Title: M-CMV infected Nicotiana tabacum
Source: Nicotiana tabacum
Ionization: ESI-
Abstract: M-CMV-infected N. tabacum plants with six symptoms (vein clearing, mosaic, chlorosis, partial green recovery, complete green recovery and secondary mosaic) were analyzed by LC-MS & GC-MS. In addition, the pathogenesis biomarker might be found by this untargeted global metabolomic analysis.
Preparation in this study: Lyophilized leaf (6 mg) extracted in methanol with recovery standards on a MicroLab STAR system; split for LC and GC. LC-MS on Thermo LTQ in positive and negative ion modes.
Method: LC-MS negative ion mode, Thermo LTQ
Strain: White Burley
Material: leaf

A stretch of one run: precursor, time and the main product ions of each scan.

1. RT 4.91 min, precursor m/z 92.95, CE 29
Abundant: m/z 92.73
Low abundance: m/z 72.90

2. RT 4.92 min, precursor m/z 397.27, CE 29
Abundant: m/z 160.82 178.83 142.92
Less abundant: m/z 118.88 130.83
Low abundance: m/z 148.91 158.93 124.94 295.23 112.90

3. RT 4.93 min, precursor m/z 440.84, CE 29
Abundant: m/z 397.17
Less abundant: m/z 379.62
Low abundance: m/z 367.39 423.44 279.22 396.24 311.45 369.13 296.76 313.30 404.96 299.30 297.39 363.46 378.56 214.08 402.46

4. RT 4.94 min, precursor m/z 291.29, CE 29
Abundant: m/z 160.87
Less abundant: m/z 100.93 112.96 158.98
Low abundance: m/z 142.79

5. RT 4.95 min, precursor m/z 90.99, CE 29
Abundant: m/z 90.75
Low abundance: m/z 74.89

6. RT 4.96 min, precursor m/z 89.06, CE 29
Abundant: m/z 88.75
Low abundance: m/z 70.91 58.89

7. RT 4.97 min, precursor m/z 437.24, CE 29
Abundant: m/z 291.16
Low abundance: m/z 292.31 160.80

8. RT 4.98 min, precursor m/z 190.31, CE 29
Abundant: m/z 190.18
Low abundance: m/z 189.17

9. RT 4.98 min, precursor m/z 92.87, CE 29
Abundant: m/z 92.75
Low abundance: m/z 71.90

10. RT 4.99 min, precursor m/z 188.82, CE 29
Abundant: m/z 189.15
Less abundant: m/z 188.21

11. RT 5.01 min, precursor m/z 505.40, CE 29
Abundant: m/z 343.37
Less abundant: m/z 344.38
Low abundance: m/z 475.40 160.90 487.38 313.30 342.45 400.96 488.38

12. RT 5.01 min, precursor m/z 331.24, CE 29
Abundant: m/z 313.25
Less abundant: m/z 314.22 331.35
Low abundance: m/z 171.03 186.94 156.96 295.30 311.20
